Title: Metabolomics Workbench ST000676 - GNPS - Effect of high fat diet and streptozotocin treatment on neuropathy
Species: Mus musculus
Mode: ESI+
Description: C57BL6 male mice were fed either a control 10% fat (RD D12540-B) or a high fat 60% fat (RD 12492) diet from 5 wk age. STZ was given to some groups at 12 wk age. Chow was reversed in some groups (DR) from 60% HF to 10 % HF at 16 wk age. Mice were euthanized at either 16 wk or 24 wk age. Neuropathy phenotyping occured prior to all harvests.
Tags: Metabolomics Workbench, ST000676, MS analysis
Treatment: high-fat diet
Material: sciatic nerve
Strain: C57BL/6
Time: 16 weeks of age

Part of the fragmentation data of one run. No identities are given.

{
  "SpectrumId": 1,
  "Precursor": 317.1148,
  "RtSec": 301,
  "productMz": [59.0650,89.1150,128.9548,256.9553,256.9630,282.2520,299.2042,300.2612,317.1141],
  "height": [2,1,7,4,13,6,3,7,100]
}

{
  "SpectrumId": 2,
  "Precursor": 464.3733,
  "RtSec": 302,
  "productMz": [74.0976,111.0906,149.0238,275.1620,301.1459,343.0092,417.3152,417.3274,419.3047,419.3293,422.3869,423.3202,423.3575,423.3875,431.0885,441.3949,447.1120,447.3418,447.4254,458.4159],
  "height": [98,2,17,2,2,12,2,7,14,7,4,11,4,100,2,3,16,7,7,7]
}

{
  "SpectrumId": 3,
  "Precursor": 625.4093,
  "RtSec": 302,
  "productMz": [105.0707,119.0838,301.1288,357.2714,505.4124,625.4135],
  "height": [4,5,2,7,4,100]
}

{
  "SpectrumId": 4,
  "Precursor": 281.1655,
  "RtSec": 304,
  "productMz": [93.0350,121.0277,122.0309,123.0327,149.0227,150.0262,150.1653,151.0271,161.0193,205.0862,206.0848,207.0890,281.1646],
  "height": [1,5,3,6,53,78,1,100,1,4,5,20,26]
}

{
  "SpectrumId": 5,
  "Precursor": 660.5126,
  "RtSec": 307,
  "productMz": [124.9978,133.0582,184.0710,270.3128,270.3252,519.4448,643.4232],
  "height": [2,1,100,4,2,14,15]
}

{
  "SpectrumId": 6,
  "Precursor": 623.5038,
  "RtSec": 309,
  "productMz": [119.0842,120.0891,313.2719,437.1214,438.1308,472.3626,494.1965,511.1884,550.2582,567.2653,605.3226,606.3210,606.4276,621.5355,623.5000],
  "height": [2,1,1,1,1,1,2,1,3,1,1,12,9,1,100]
}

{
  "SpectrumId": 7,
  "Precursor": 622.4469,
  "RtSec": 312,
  "productMz": [119.0843,205.0412,215.1425,223.0520,224.0582,241.0654,242.1980,271.2056,272.2106,279.1236,280.1200,327.0725,335.2585,336.1688,336.1887,377.0879,415.1953,429.0787,453.1346,454.1166,454.1397,471.3459,471.3776,485.3225,493.1884,509.1806,509.1918,510.1914,527.2400,549.2321,549.2525,565.2286,566.2531,605.3121,605.4210,622.4503],
  "height": [16,1,1,5,2,2,1,7,2,6,4,2,5,3,2,2,3,2,4,3,6,4,4,12,3,1,5,27,1,3,3,3,28,13,100,84]
}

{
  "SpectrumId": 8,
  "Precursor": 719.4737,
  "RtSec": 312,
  "productMz": [163.1114,184.0745,185.0725,185.0826,186.0818,203.1451,219.1747,282.2838,301.1381,329.1485,329.1933,329.2762,355.2596,441.2812,441.3054,484.3140,496.2688,496.2924,578.5094,578.5303,578.5486,590.3068,604.4954,604.5409,616.4112,646.3752,646.4166,698.5393,702.4503,702.5814,717.2452,719.4739],
  "height": [1,14,3,3,1,2,55,2,1,1,1,2,1,3,9,1,2,7,4,1,2,1,1,22,5,4,1,2,83,2,3,100]
}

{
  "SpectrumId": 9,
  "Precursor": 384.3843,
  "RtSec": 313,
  "productMz": [62.0629,199.1412,288.9271,301.1519,302.1458,310.3069,349.2947,366.3295,366.3644,366.3819,367.2601,367.2810,367.3054,367.3635,384.3887],
  "height": [2,1,1,1,5,3,1,2,1,1,1,1,1,11,100]
}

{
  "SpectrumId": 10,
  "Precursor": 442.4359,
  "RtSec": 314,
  "productMz": [59.0620,67.0536,88.1120,102.1253,104.9936,141.0922,275.2841,301.1266,327.2980,375.3599,384.3112,407.2544,407.3498,407.4071,424.3969,425.2537,425.3566,425.4053,442.4358],
  "height": [48,1,8,3,1,2,1,1,2,4,5,5,2,9,4,1,14,9,100]
}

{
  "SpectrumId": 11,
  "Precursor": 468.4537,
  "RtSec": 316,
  "productMz": [59.0623,89.0565,133.0883,180.1794,257.2471,283.1770,433.3690,433.3917,433.4176,450.4185,450.4446,451.3820,451.4000,451.4320,451.4508,451.4600],
  "height": [65,18,15,15,7,100,13,4,7,5,14,34,44,21,18,9]
}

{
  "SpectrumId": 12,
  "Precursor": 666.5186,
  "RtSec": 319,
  "productMz": [184.0722,509.1784,565.2484,590.4531,608.4649,621.3301,649.3416,666.5223],
  "height": [4,2,2,4,100,41,3,25]
}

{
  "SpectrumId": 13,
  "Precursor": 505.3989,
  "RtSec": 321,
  "productMz": [59.0618,115.0912,149.0212,227.1796,301.1266,505.4032],
  "height": [24,1,1,2,1,100]
}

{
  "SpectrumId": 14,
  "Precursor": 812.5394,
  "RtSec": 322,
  "productMz": [184.0732,339.2896,340.2884,341.2911,353.2865,623.5065,625.5228,626.5206,627.5262,723.5616,724.5325,752.4462,754.5367,754.5681,794.5708,794.6794,795.5085,812.5341],
  "height": [2,1,2,1,1,11,5,10,44,1,1,1,3,1,1,1,2,100]
}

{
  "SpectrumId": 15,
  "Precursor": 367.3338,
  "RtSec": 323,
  "productMz": [88.0775,88.1124,89.1154,119.0838,135.1171,147.1189,149.0205,159.1136,161.1346,185.1329,189.1596,201.1584,205.1871,207.2104,231.2130,243.2110,279.1592,280.0936,284.2889,285.2607,301.1404,322.3089,349.2946,350.3464,367.3311],
  "height": [3,100,38,2,2,2,2,1,3,1,2,3,2,2,2,2,3,3,2,4,2,10,2,6,24]
}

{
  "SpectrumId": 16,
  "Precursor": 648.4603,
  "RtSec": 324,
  "productMz": [119.0830,133.0671,217.0787,235.0950,497.3414,497.3630,497.3925,589.3310,589.3618,613.4272,631.4354,648.4614],
  "height": [15,5,1,1,2,3,1,2,2,7,100,82]
}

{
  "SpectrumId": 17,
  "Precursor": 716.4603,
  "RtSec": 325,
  "productMz": [86.1022,162.9565,184.0701,337.2775,438.3629,497.3870,533.3856,536.5064,573.4882,601.5244,631.4517,649.5182,657.3966,685.9944,698.5468,699.4915,716.4655],
  "height": [1,2,2,1,1,1,1,1,19,2,1,1,11,1,2,4,100]
}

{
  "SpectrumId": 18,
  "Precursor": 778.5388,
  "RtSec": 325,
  "productMz": [125.1051,184.0725,281.0547,341.0188,343.0199,355.0685,356.0574,356.0792,357.0688,371.1026,372.1087,373.1014,429.0897,430.1033,431.0926,445.1210,447.0989,447.1228,505.1083,719.4598,720.5505,743.1980,760.6219,778.5362],
  "height": [1,10,1,1,1,1,1,1,2,2,2,3,1,1,1,1,1,1,1,1,1,1,1,100]
}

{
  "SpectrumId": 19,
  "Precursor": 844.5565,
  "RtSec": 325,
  "productMz": [59.0619,184.0738,192.1323,549.4709,625.5071,625.5191,659.5167,659.5967,784.5162,786.5759,786.6385],
  "height": [6,40,4,9,11,4,4,100,18,25,4]
}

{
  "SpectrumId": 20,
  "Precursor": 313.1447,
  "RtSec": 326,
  "productMz": [59.0644,65.0381,91.0546,109.0983,149.0222,205.0863,229.1512,239.0840,281.2506,296.1977,313.1416],
  "height": [1,2,75,2,100,20,2,7,4,5,44]
}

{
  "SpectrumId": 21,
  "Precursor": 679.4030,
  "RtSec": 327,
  "productMz": [59.0619,184.0722,185.0757,677.3636],
  "height": [10,100,19,3]
}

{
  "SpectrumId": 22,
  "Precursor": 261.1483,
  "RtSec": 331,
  "productMz": [54.9868,98.9748,99.9757,138.9975,140.0009,140.9663,141.0103,158.9945,159.0338,160.0343,201.0597,201.0877,226.1130,226.1437,244.2060],
  "height": [7,100,4,5,32,16,42,33,59,59,13,25,13,7,14]
}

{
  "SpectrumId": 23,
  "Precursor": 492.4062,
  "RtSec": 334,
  "productMz": [60.0807,71.0861,101.1138,102.1279,113.1332,141.1637,149.0199,167.0314,211.1308,289.1783,363.1602,391.2805,391.3001,447.3423,447.3677,475.2927],
  "height": [1,1,4,100,1,4,10,3,2,4,3,3,1,40,1,9]
}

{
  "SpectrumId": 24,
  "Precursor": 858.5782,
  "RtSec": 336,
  "productMz": [59.0625,74.0984,184.0718,207.9962,219.1710,573.2936,651.5129,651.5381,673.4997,673.5253,673.5649,776.5353,800.5710],
  "height": [15,39,31,10,31,14,15,15,25,100,10,38,60]
}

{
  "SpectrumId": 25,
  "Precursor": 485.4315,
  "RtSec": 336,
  "productMz": [59.0624,436.4143,450.4557,468.4114,485.4301],
  "height": [26,4,1,12,100]
}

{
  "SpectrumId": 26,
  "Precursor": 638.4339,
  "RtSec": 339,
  "productMz": [88.1121,215.1386,223.0528,229.0967,271.2056,279.1121,297.1248,335.1729,397.0511,432.1689,453.1246,509.1864,565.2495,621.3082,638.4325],
  "height": [15,1,3,2,2,3,1,4,1,1,4,19,15,100,92]
}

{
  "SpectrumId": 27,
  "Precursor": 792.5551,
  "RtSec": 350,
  "productMz": [184.0727,339.2882,385.2715,577.5226,603.5309,604.5352,605.5428,606.5450,607.5457,647.4836,649.5165,734.5793,739.5033,739.5347,757.5394,775.5126,775.5419,790.0388,792.5562],
  "height": [10,1,1,1,3,2,9,6,18,1,29,4,1,1,1,2,2,1,100]
}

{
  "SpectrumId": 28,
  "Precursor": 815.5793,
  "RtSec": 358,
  "productMz": [184.0718,185.0757,341.3040,342.3085,343.3117,627.5359,628.5363,629.5402,630.5454,674.5231,756.5528,757.5555],
  "height": [15,1,2,4,3,2,29,25,100,2,6,61]
}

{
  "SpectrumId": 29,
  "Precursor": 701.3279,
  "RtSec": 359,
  "productMz": [124.9998,184.0722,264.2709,265.2711,362.2464,520.4981,521.5152,539.5140,560.5106,575.5110,603.5206,603.5518,647.5240,683.5351,683.5668],
  "height": [4,100,10,8,24,4,23,16,8,14,6,2,9,16,28]
}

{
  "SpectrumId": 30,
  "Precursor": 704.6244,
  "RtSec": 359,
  "productMz": [86.0978,104.1078,125.0001,166.0621,184.0731,184.8561,184.9622,185.0755,503.5019,627.4921,686.5678,702.3357],
  "height": [4,1,10,2,100,4,8,42,2,2,24,10]
}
